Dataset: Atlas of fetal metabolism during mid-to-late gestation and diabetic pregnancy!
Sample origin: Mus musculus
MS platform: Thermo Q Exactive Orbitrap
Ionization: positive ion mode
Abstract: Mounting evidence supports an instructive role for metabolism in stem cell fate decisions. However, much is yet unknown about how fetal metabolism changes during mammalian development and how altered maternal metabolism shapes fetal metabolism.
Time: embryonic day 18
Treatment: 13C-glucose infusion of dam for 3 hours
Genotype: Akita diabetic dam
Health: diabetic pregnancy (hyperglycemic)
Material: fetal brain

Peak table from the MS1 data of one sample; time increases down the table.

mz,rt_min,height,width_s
396.1076,5.46,1.0e5,15
408.1076,5.46,7.1e4,22
312.1644,5.46,6.6e4,18
201.1270,5.46,6.1e4,24
529.2177,5.46,4.3e4,12
201.0421,5.46,4.2e4,22
174.1486,5.46,3.6e4,44
439.0521,5.46,3.5e4,22
266.1233,5.46,3.4e4,31
212.0779,5.46,2.9e4,34
429.2440,5.46,2.5e4,28
238.1279,5.46,1.9e4,24
254.1239,5.46,1.7e4,15
212.1761,5.51,1.7e5,41
422.1040,5.51,7.3e4,22
339.1753,5.51,6.0e4,22
158.0446,5.51,5.1e4,25
130.0501,5.51,3.8e4,22
538.1608,5.51,3.7e4,15
130.0750,5.51,3.2e4,19
104.0990,5.51,2.4e4,43
334.1600,5.51,2.2e4,15
667.0855,5.51,2.0e4,18
324.1648,5.51,1.4e4,12
278.1226,5.51,1.3e4,16
238.0739,5.56,1.7e5,25
356.2170,5.56,1.4e5,25
130.0802,5.56,1.0e5,25
118.1033,5.56,9.1e4,22
212.1031,5.56,8.9e4,69
292.1496,5.56,8.4e4,22
398.1660,5.56,8.0e4,18
552.1578,5.56,7.0e4,15
327.0071,5.56,6.2e4,56
245.0763,5.56,4.5e4,28
168.0686,5.56,3.9e4,78
131.1295,5.56,3.5e4,19
353.1909,5.56,3.4e4,28
196.0965,5.56,2.4e4,31
196.0633,5.56,2.3e4,12
282.0827,5.56,2.3e4,22
197.0531,5.56,1.8e4,16
133.0792,5.56,1.6e4,37
198.1235,5.56,1.6e4,62
373.1708,5.61,2.2e5,19
131.0833,5.61,1.5e5,19
304.1495,5.61,1.4e5,19
368.2171,5.61,1.1e5,25
351.1752,5.61,1.1e5,19
334.1752,5.61,8.6e4,22
434.1041,5.61,4.8e4,19
266.0741,5.61,4.5e4,44
352.1697,5.61,4.4e4,19
130.0941,5.61,4.1e4,16
284.0887,5.61,3.6e4,13
130.1591,5.61,3.4e4,22
235.0920,5.61,3.4e4,38
352.1120,5.61,3.0e4,16
244.1105,5.61,2.8e4,25
106.0865,5.61,2.7e4,107
272.0885,5.61,2.0e4,13
153.0405,5.61,1.9e4,19
435.2074,5.61,1.8e4,19
467.0417,5.61,1.8e4,28
247.1284,5.61,1.5e4,25
259.1646,5.66,1.4e5,19
212.0154,5.66,1.2e5,22
118.1050,5.66,1.1e5,13
118.0689,5.66,1.1e5,13
300.1910,5.66,1.1e5,22
281.1349,5.66,1.0e5,19
364.1702,5.66,9.6e4,19
194.1020,5.66,8.4e4,47
448.1919,5.66,7.9e4,16
378.1318,5.66,4.6e4,25
155.0102,5.66,3.7e4,16
436.1912,5.66,3.1e4,16
481.1911,5.66,3.0e4,13
500.2950,5.66,3.0e4,22
177.0866,5.66,2.8e4,25
176.1279,5.66,2.8e4,41
112.0759,5.66,2.5e4,22
323.1626,5.66,2.3e4,19
442.2534,5.66,1.8e4,19
130.0699,5.72,1.6e5,22
267.0581,5.72,1.2e5,28
319.1129,5.72,8.0e4,25
116.1434,5.72,4.0e4,22
244.0790,5.72,3.6e4,41
180.0322,5.72,2.9e4,44
240.1084,5.72,2.7e4,22
233.1490,5.72,2.5e4,25
357.2010,5.72,1.7e4,22
152.0678,5.77,9.3e4,25
130.1039,5.77,7.1e4,31
257.0736,5.77,5.1e4,29
359.1552,5.83,6.9e4,19
337.1596,5.83,5.8e4,19
350.1546,5.83,5.0e4,16
434.1759,5.83,3.8e4,22
225.1158,5.83,2.5e4,44
224.1853,5.83,1.9e4,44
160.0966,5.88,1.1e5,47
116.0501,5.88,1.0e5,32
267.1192,5.88,7.5e4,22
381.1787,5.88,4.5e4,16
171.0990,5.88,2.3e4,19
173.0918,5.93,2.3e5,29
231.1698,5.93,2.1e5,22
117.0698,5.93,1.4e5,32
117.0589,5.93,1.1e5,16
160.0343,5.93,6.8e4,28
211.1049,5.93,6.6e4,13
786.1607,5.93,5.3e4,19
231.2269,5.93,4.5e4,19
111.0555,5.93,4.4e4,231
90.0918,5.93,3.4e4,104
163.0534,5.93,3.3e4,53
70.0813,5.93,3.2e4,19
170.1509,5.93,3.0e4,19
171.0894,5.93,2.5e4,19
265.1386,5.93,2.0e4,19
250.0505,5.98,1.9e5,79
354.2014,5.98,1.5e5,35
286.1754,5.98,1.4e5,35
253.1152,5.98,9.6e4,16
498.2792,5.98,6.3e4,25
235.1468,5.98,5.2e4,13
244.1286,5.98,3.8e4,32
196.0801,5.98,2.8e4,22
246.0942,5.98,2.6e4,16
379.1695,5.98,2.3e4,25
229.1543,6.04,2.2e5,28
117.0872,6.04,1.7e5,22
119.0491,6.04,1.3e5,22
182.0155,6.04,1.1e5,13
284.0980,6.04,9.6e4,28
309.1468,6.04,8.9e4,32
154.0263,6.04,8.6e4,22
182.1086,6.04,7.0e4,25
330.1680,6.04,5.2e4,28
231.0414,6.04,4.7e4,19
224.0584,6.04,4.5e4,25
245.1061,6.04,3.2e4,41
70.0503,6.04,2.9e4,13
297.1438,6.09,1.7e5,25
147.0438,6.09,1.4e5,25
219.1335,6.09,1.1e5,38
158.0922,6.09,8.8e4,25
157.0970,6.09,6.9e4,44
306.0802,6.09,5.5e4,16
272.0792,6.09,3.7e4,28
350.1007,6.09,3.6e4,19
319.1254,6.09,3.5e4,16
70.0639,6.09,3.1e4,47
279.1005,6.09,2.8e4,35
91.2862,6.09,2.7e4,19
204.0627,6.14,2.1e5,22
117.1081,6.14,1.9e5,22
115.0505,6.14,1.9e5,28
116.0814,6.14,1.6e5,35
123.0442,6.14,1.3e5,22
198.0887,6.14,1.0e5,22
220.0367,6.14,7.1e4,25
116.0970,6.14,6.1e4,19
363.1541,6.14,5.5e4,19
190.1435,6.14,4.7e4,16
97.9917,6.14,3.5e4,69
445.1639,6.14,2.4e4,57
371.1124,6.19,2.0e5,22
226.0445,6.19,1.3e5,25
182.1454,6.19,1.3e5,16
254.1230,6.19,1.1e5,25
182.1062,6.19,1.0e5,25
203.1023,6.19,4.8e4,38
183.0780,6.19,4.7e4,28
155.0425,6.19,4.1e4,31
160.1104,6.25,2.2e5,15
160.1541,6.25,1.9e5,12
188.0349,6.25,1.9e5,22
162.0992,6.25,1.8e5,12
160.0781,6.25,1.6e5,12
193.0944,6.25,9.2e4,66
144.0847,6.25,9.1e4,25
161.1302,6.25,8.0e4,19
102.0917,6.25,4.3e4,31
154.0441,6.25,4.3e4,41
160.1472,6.25,4.2e4,16
162.1438,6.25,3.7e4,25
209.0683,6.25,3.3e4,38
243.1083,6.25,3.0e4,19
160.1277,6.30,1.8e5,9
160.1264,6.30,1.7e5,16
160.1393,6.30,1.1e5,22
146.1359,6.30,6.9e4,12
369.2120,6.30,4.6e4,25
208.1905,6.30,2.9e4,38
160.1561,6.35,2.2e5,22
203.1388,6.35,1.9e5,25
160.0805,6.35,1.7e5,22
160.1401,6.35,1.5e5,19
393.1682,6.35,1.2e5,35
162.0819,6.35,1.1e5,22
213.0633,6.35,7.3e4,16
160.1609,6.35,6.2e4,16
235.0800,6.35,5.3e4,76
175.0576,6.35,5.2e4,22
175.1331,6.35,4.5e4,19
149.0263,6.35,3.7e4,19
217.1067,6.35,3.5e4,295
274.1867,6.35,3.5e4,19
176.1046,6.35,3.4e4,16
246.1444,6.35,3.3e4,19
228.1955,6.35,3.0e4,38
165.1132,6.35,2.9e4,41
148.0424,6.35,2.7e4,16
364.1160,6.35,2.5e4,16
145.0971,6.35,2.4e4,32
160.1120,6.40,1.5e5,22
146.1650,6.40,9.1e4,41
144.1017,6.40,7.7e4,22
596.2154,6.40,6.5e4,22
116.1435,6.40,3.8e4,22
428.1304,6.40,3.6e4,13
112.0759,6.40,3.6e4,22
238.0917,6.40,3.2e4,16
276.1437,6.40,3.1e4,16
104.0438,6.40,2.7e4,19
386.1943,6.40,2.7e4,13
344.1335,6.40,2.5e4,19
209.0725,6.45,1.0e5,19
76.0399,6.45,6.9e4,44
398.1299,6.45,6.3e4,19
279.1181,6.45,6.0e4,19
247.1285,6.45,5.0e4,28
207.0658,6.45,4.9e4,16
414.1394,6.45,4.8e4,25
104.0988,6.45,4.4e4,22
146.1376,6.45,4.2e4,19
164.0916,6.45,4.2e4,41
104.0590,6.45,4.0e4,13
147.0222,6.45,4.0e4,19
236.1495,6.45,3.9e4,13
199.0364,6.45,3.8e4,19
163.1397,6.45,3.6e4,22
212.1360,6.45,3.6e4,35
291.0209,6.45,3.0e4,16
260.0737,6.45,3.0e4,13
244.1176,6.45,2.6e4,38
141.1133,6.45,2.3e4,32
207.1239,6.45,2.0e4,22
224.1853,6.45,1.7e4,32
139.0502,6.45,1.7e4,22
302.0702,6.45,1.7e4,16
114.0552,6.45,1.7e4,16
269.0391,6.51,1.7e5,22
206.0626,6.51,1.0e5,19
270.1190,6.51,5.8e4,22
201.1071,6.51,5.5e4,22
164.0664,6.51,5.5e4,38
145.0494,6.51,5.4e4,25
230.0419,6.51,4.9e4,19
213.0153,6.51,4.5e4,28
183.0966,6.51,4.2e4,19
136.0616,6.51,3.8e4,57
156.1019,6.51,3.5e4,19
480.1265,6.51,3.4e4,16
419.1370,6.51,3.4e4,19
244.0786,6.51,3.1e4,22
295.1130,6.51,2.9e4,13
171.0892,6.51,2.8e4,22
163.0712,6.51,2.7e4,16
122.0965,6.51,2.3e4,13
401.2469,6.51,2.2e4,29
171.1376,6.51,2.1e4,32
127.0390,6.51,2.0e4,16
167.0483,6.56,1.6e5,22
162.0760,6.56,8.1e4,44
342.2014,6.56,7.1e4,25
139.0177,6.56,6.4e4,73
212.0534,6.56,5.5e4,48
160.0605,6.56,5.3e4,16
262.1282,6.56,5.0e4,22
344.0889,6.56,4.8e4,29
212.1160,6.56,4.4e4,38
275.1344,6.56,4.4e4,25
305.1272,6.56,4.0e4,22
230.0269,6.56,3.7e4,35
174.0395,6.56,3.7e4,41
129.0658,6.56,3.5e4,29
150.0758,6.56,2.7e4,22
252.1437,6.56,2.7e4,57
252.0806,6.56,2.5e4,16
123.0552,6.56,2.2e4,38
172.0965,6.56,2.1e4,29
179.0635,6.56,2.0e4,29
276.1551,6.56,1.9e4,19
195.1218,6.56,1.8e4,22
215.1387,6.56,1.8e4,19
135.0666,6.56,1.3e4,22
192.0500,6.61,2.2e5,35
225.0713,6.61,1.4e5,32
254.0689,6.61,7.1e4,25
413.0962,6.61,6.1e4,16
250.0738,6.61,5.0e4,22
168.0765,6.61,4.9e4,19
208.0449,6.61,3.6e4,29
277.0888,6.61,3.3e4,22
257.1489,6.61,3.2e4,32
351.1575,6.61,2.9e4,19
169.0354,6.61,2.7e4,12
246.1332,6.61,2.3e4,32
104.0671,6.61,2.2e4,16
196.0730,6.61,2.2e4,16
213.1593,6.61,1.6e4,22
260.0887,6.61,1.5e4,16
190.0343,6.61,1.5e4,16
322.1060,6.66,2.0e5,25
189.1062,6.66,1.8e5,19
212.1299,6.66,1.7e5,32
286.1391,6.66,1.2e5,32
210.0607,6.66,1.1e5,25
286.1489,6.66,7.3e4,16
220.0636,6.66,7.1e4,22
204.0977,6.66,6.2e4,25
206.1330,6.66,5.7e4,16
330.1288,6.66,4.0e4,19
209.0768,6.66,4.0e4,41
186.0963,6.66,3.8e4,22
304.0862,6.66,3.8e4,16
264.1074,6.66,3.2e4,25
127.0501,6.66,2.3e4,16
205.1448,6.66,1.9e4,13
214.0319,6.66,1.5e4,22
241.1290,6.72,1.8e5,22
176.1279,6.72,1.3e5,22
228.1074,6.72,1.2e5,29
221.0419,6.72,1.0e5,22
208.0781,6.72,9.9e4,19
440.2050,6.72,8.2e4,47
384.1488,6.72,8.0e4,29
165.0756,6.72,7.9e4,19
248.1124,6.72,6.0e4,22
192.0653,6.72,6.0e4,22
332.0744,6.72,5.9e4,22
210.0969,6.72,5.5e4,34
416.1555,6.72,5.3e4,19
117.0661,6.72,5.2e4,29
309.0412,6.72,4.8e4,22
210.0849,6.72,4.4e4,19
89.1078,6.72,4.2e4,51
230.1138,6.72,4.1e4,38
387.1464,6.72,3.6e4,13
212.0760,6.72,3.5e4,38
147.0651,6.72,3.5e4,13
129.0547,6.72,3.1e4,16
423.1819,6.72,2.9e4,35
372.0828,6.72,2.9e4,19
226.1084,6.72,2.6e4,19
382.1995,6.72,2.4e4,35
401.1757,6.72,2.0e4,16
360.1389,6.72,1.8e4,22
329.1003,6.72,1.6e4,13
198.1121,6.72,1.5e4,22
212.0621,6.77,2.2e5,35
406.1310,6.77,1.9e5,26
205.1180,6.77,1.7e5,26
212.0841,6.77,1.7e5,32
255.1174,6.77,1.4e5,22
280.1093,6.77,8.4e4,16
212.1378,6.77,6.5e4,29
135.0844,6.77,5.5e4,22
301.1420,6.77,5.5e4,19
260.1712,6.77,5.0e4,19
190.0820,6.77,4.6e4,25
366.1149,6.77,4.5e4,19
350.1009,6.77,4.3e4,19
261.1376,6.77,4.0e4,16
441.1541,6.77,3.8e4,16
209.0816,6.77,3.4e4,16
574.0929,6.77,3.4e4,19
191.1103,6.77,3.2e4,47
345.1676,6.77,3.1e4,19
515.1876,6.77,3.0e4,16
236.1125,6.77,2.6e4,32
422.1045,6.77,2.4e4,26
229.1277,6.77,1.4e4,13
302.1438,6.82,1.8e5,19
212.0864,6.82,1.4e5,25
310.1199,6.82,1.2e5,19
314.0839,6.82,1.1e5,19
503.2072,6.82,6.9e4,19
277.0994,6.82,6.4e4,16
164.0291,6.82,6.4e4,22
285.1277,6.82,5.8e4,19
320.0734,6.82,5.5e4,16
102.1280,6.82,4.8e4,22
237.0762,6.82,4.7e4,19
173.0919,6.82,4.6e4,22
387.0183,6.82,4.5e4,19
